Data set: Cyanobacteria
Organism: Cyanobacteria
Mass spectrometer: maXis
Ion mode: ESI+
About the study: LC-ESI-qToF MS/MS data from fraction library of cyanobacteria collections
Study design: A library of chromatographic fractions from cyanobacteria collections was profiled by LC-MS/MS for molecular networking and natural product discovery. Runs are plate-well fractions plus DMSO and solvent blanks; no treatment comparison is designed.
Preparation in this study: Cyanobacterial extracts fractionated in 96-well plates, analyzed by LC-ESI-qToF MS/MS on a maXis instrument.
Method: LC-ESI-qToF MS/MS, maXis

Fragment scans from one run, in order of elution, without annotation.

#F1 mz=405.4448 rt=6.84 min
{"mass": [167.092,169.014,224.902,239.073,249.135,253.139,259.090,281.177,305.171,403.248],
 "RelativeIntensity": [62,58,57,68,59,100,59,63,64,79]}

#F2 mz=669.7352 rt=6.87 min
{"mass": [195.098,207.098,247.130,263.124,263.186,329.206,345.203,347.219,348.219,348.277],
 "RelativeIntensity": [17,26,15,13,8,11,18,100,24,12]}

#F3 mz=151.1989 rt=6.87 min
{"mass": [91.055,94.064,106.066,120.079,132.008,133.087,134.095,134.941,135.103,136.107],
 "RelativeIntensity": [18,11,15,12,14,11,25,12,100,27]}

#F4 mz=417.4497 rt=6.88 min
{"mass": [246.119,247.126,275.138,347.219,349.195,369.202,370.202,387.249,399.258,415.243],
 "RelativeIntensity": [21,22,18,25,19,95,20,18,27,100]}

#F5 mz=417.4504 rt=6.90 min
{"mass": [113.094,134.034,141.128,209.082,275.168,329.167,347.098,347.218,369.198,415.246],
 "RelativeIntensity": [21,24,21,21,25,25,21,29,62,100]}

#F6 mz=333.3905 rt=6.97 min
{"mass": [119.090,201.129,233.189,245.955,258.281,271.179,274.139,291.193,331.191,331.223],
 "RelativeIntensity": [50,42,43,44,42,43,43,51,54,100]}

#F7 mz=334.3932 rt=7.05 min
{"mass": [107.052,185.136,186.935,202.127,258.271,273.182,293.135,297.220,307.125,317.240],
 "RelativeIntensity": [54,53,73,58,54,66,55,52,53,100]}

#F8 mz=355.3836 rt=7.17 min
{"mass": [125.093,157.084,195.138,203.184,272.913,275.207,284.065,289.262,313.184,338.359],
 "RelativeIntensity": [72,77,100,66,69,66,75,66,70,69]}

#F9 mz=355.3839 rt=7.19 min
{"mass": [117.075,148.122,163.151,191.143,248.938,260.165,278.191,346.973,353.229,353.287],
 "RelativeIntensity": [57,66,53,100,55,60,60,58,64,64]}

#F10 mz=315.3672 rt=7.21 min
{"mass": [155.086,169.108,169.129,201.122,211.148,230.992,239.180,273.199,274.192,313.215],
 "RelativeIntensity": [35,33,31,54,34,32,51,32,57,100]}

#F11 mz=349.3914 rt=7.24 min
{"mass": [107.047,147.078,237.142,247.162,248.174,249.177,289.178,331.223,332.227,347.220],
 "RelativeIntensity": [10,9,18,9,100,17,50,14,9,9]}

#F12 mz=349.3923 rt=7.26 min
{"mass": [237.148,248.174,249.145,249.179,261.182,289.176,290.179,307.189,331.225,332.229],
 "RelativeIntensity": [11,32,42,14,10,100,14,9,16,22]}

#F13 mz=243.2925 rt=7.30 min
{"mass": [173.108,186.114,200.129,201.138,212.976,213.138,214.143,228.161,229.162,241.069],
 "RelativeIntensity": [33,89,76,50,46,100,47,51,52,36]}

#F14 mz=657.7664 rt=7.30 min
{"mass": [210.163,249.149,289.174,329.216,330.221,331.223,332.228,347.204,349.233,367.258],
 "RelativeIntensity": [7,7,10,11,8,100,27,8,21,8]}

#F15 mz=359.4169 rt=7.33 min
{"mass": [96.088,137.095,158.963,221.163,276.174,287.198,288.202,339.696,341.304,357.241],
 "RelativeIntensity": [29,20,35,22,22,21,60,23,29,100]}

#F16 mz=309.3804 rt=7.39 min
{"mass": [123.081,159.118,171.102,179.143,189.164,231.175,232.176,249.184,250.193,267.195],
 "RelativeIntensity": [13,13,15,23,12,14,14,100,14,29]}

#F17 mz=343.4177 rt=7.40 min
{"mass": [107.084,131.086,145.102,173.138,174.132,182.103,265.191,283.204,301.214,302.220],
 "RelativeIntensity": [32,31,37,33,34,31,48,100,85,42]}

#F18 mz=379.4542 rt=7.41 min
{"mass": [131.082,145.098,201.133,207.146,319.228,320.227,335.170,337.234,338.243,361.279],
 "RelativeIntensity": [35,34,36,30,100,29,29,87,60,34]}

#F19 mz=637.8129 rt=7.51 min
{"mass": [299.200,331.215,331.256,359.254,360.254,395.294,518.409,535.415,577.473,578.470],
 "RelativeIntensity": [57,60,58,65,73,52,57,63,100,56]}

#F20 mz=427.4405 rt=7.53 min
{"mass": [109.065,183.028,203.145,226.954,234.114,247.139,311.296,318.181,359.256,360.262],
 "RelativeIntensity": [7,8,6,6,6,6,13,6,100,15]}

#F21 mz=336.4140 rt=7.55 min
{"mass": [121.107,135.124,145.106,158.108,159.122,185.120,200.116,210.142,235.134,277.212],
 "RelativeIntensity": [49,67,59,51,95,63,53,54,49,100]}

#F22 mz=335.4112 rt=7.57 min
{"mass": [117.068,149.134,159.112,171.109,175.146,257.187,275.198,276.202,293.211,317.246],
 "RelativeIntensity": [20,20,24,28,28,44,100,23,41,21]}

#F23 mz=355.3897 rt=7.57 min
{"mass": [133.099,135.112,143.085,147.118,163.072,215.038,247.113,277.213,308.914,319.261],
 "RelativeIntensity": [25,19,19,19,20,19,19,100,22,28]}

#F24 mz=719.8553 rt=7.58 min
{"mass": [359.253,360.258,361.262,383.254,384.258,385.260,387.250],
 "RelativeIntensity": [37,9,6,100,32,4,8]}

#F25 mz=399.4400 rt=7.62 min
{"mass": [191.104,271.167,272.171,312.206,313.210,329.208,353.208,354.212,357.203,381.238],
 "RelativeIntensity": [11,48,14,69,14,14,100,24,11,25]}

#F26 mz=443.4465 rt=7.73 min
{"mass": [187.115,249.146,288.209,329.214,357.244,375.250,376.254,397.233,398.238,400.287],
 "RelativeIntensity": [12,15,12,12,13,73,26,100,19,15]}

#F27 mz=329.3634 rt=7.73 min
{"mass": [105.071,107.083,169.086,207.133,275.203,285.172,286.172,289.141,318.080,327.156],
 "RelativeIntensity": [57,71,56,61,57,100,62,57,62,57]}

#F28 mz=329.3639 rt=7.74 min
{"mass": [112.969,147.120,153.043,155.102,167.023,211.068,251.198,263.195,327.214,327.379],
 "RelativeIntensity": [98,100,98,91,94,96,92,100,98,92]}

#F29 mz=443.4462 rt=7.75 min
{"mass": [248.178,249.143,289.175,329.208,333.199,357.240,358.248,375.251,397.234,401.285],
 "RelativeIntensity": [22,18,32,39,16,33,15,66,100,13]}

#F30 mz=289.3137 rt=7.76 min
{"mass": [112.081,130.084,140.104,203.112,231.054,245.165,248.121,249.169,287.160,287.314],
 "RelativeIntensity": [61,89,61,72,61,62,68,61,89,100]}
